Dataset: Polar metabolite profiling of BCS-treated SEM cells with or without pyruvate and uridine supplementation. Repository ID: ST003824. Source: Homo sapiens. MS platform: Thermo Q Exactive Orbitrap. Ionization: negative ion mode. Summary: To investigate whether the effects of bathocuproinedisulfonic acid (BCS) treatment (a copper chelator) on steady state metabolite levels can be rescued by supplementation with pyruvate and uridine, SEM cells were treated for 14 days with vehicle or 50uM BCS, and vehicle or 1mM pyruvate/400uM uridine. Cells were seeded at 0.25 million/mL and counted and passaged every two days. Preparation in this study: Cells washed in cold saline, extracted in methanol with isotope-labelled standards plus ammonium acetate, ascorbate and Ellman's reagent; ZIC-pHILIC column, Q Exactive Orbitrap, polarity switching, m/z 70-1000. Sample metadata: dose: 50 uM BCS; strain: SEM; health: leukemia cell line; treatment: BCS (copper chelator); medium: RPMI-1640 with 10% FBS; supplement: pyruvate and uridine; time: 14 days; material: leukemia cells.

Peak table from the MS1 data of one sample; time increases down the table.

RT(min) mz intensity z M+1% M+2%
11.50 213.149 6.6e4 - - -
11.52 385.062 1.0e5 - - -
11.55 168.981 1.6e5 - - -
11.55 219.968 1.2e5 - - -
11.55 153.990 7.3e4 - - -
11.55 258.921 6.5e4 - - -
11.55 365.037 5.8e4 - - -
11.55 174.017 5.8e4 - - -
11.57 121.029 8.1e5 - - -
11.57 112.988 3.7e5 - - -
11.57 198.986 2.1e5 - - -
11.57 198.060 1.4e5 - - -
11.57 172.958 1.3e5 - - -
11.57 197.910 1.1e5 - - -
11.57 154.947 5.9e4 - - -
11.60 115.076 7.6e5 - - -
11.60 106.996 6.2e5 - - -
11.60 197.977 3.4e5 - - -
11.60 175.017 1.0e5 - - -
11.60 126.020 7.3e4 - - -
11.60 284.041 6.8e4 - - -
11.60 279.036 6.7e4 - - -
11.63 312.008 3.0e5 - - -
11.63 744.086 1.1e5 - - -
11.63 643.119 1.0e5 1 25 -
11.63 277.056 8.4e4 - - -
11.65 439.034 5.7e4 - - -
11.67 267.036 2.9e5 1 8 -
11.68 143.108 9.8e5 - - -
11.68 93.001 1.0e5 - - -
11.70 427.053 2.3e5 1 23 -
11.70 441.050 1.3e5 - - -
11.70 468.958 7.7e4 1 26 -
11.70 313.004 1.2e6 1 7 -
11.70 390.981 7.6e5 - - -
11.70 112.988 3.4e5 - - -
11.70 393.048 2.1e5 1 13 -
11.70 389.985 1.8e5 - - -
11.70 281.015 1.7e5 - - -
11.70 409.099 1.3e5 - - -
11.70 175.032 9.1e4 - - -
11.70 135.945 7.9e4 - - -
11.70 170.028 5.9e4 - - -
11.70 172.142 5.9e4 - - -
11.72 307.011 3.7e5 1 11 -
11.73 265.020 4.8e5 1 11 -
11.73 321.008 2.5e5 - - -
11.73 100.988 1.5e5 - - -
11.73 322.971 6.4e4 - - -
11.75 432.985 8.2e4 - - -
11.75 128.968 1.2e5 - - -
11.75 312.943 1.2e5 - - -
11.75 277.017 1.1e5 - - -
11.75 424.920 6.5e4 - - -
11.77 306.015 8.1e4 - - -
11.77 306.926 6.5e4 - - -
11.78 220.939 1.2e6 1 3 -
11.78 200.965 3.9e5 - - -
11.78 298.917 3.1e5 1 10 -
11.78 148.955 3.0e5 - - -
11.78 290.947 2.3e5 1 9 13
11.78 273.006 1.4e5 1 14 -
11.78 132.995 9.0e4 - - -
11.78 617.956 6.1e4 1 35 -
11.78 365.931 5.9e4 - - -
11.80 289.949 1.3e5 - - -
11.80 269.942 6.1e4 - - -
11.80 288.949 1.3e6 - - -
11.80 210.972 7.0e5 - - -
11.80 287.953 3.1e5 - - -
11.80 209.976 2.3e5 - - -
11.80 366.927 2.3e5 - - -
11.80 116.983 1.6e5 - - -
11.80 166.975 9.8e4 - - -
11.80 348.917 9.4e4 1 29 -
11.80 175.017 8.9e4 - - -
11.80 278.998 8.3e4 - - -
11.80 223.134 6.2e4 - - -
11.80 402.926 5.9e4 1 14 -
11.83 110.970 2.8e5 - - -
11.83 588.075 1.7e5 1 22 -
11.83 137.036 9.2e4 - - -
11.83 202.941 8.1e4 - - -
11.83 614.151 5.9e4 1 47 -
11.83 228.051 5.9e4 - - -
11.85 276.072 1.1e5 - - -
11.86 112.988 4.0e5 - - -
11.86 270.939 2.4e5 - - -
11.86 611.147 1.7e5 - - -
11.86 617.155 1.7e5 1 26 12
11.86 246.062 1.2e5 - - -
11.86 175.033 1.1e5 - - -
11.86 198.954 7.8e4 - - -
11.88 129.019 9.8e5 - - -
11.88 309.964 8.2e4 - - -
11.88 159.103 7.4e4 - - -
11.91 121.029 7.3e5 - - -
11.91 198.062 1.4e5 - - -
11.91 93.019 8.4e4 - - -
11.91 153.990 8.2e4 - - -
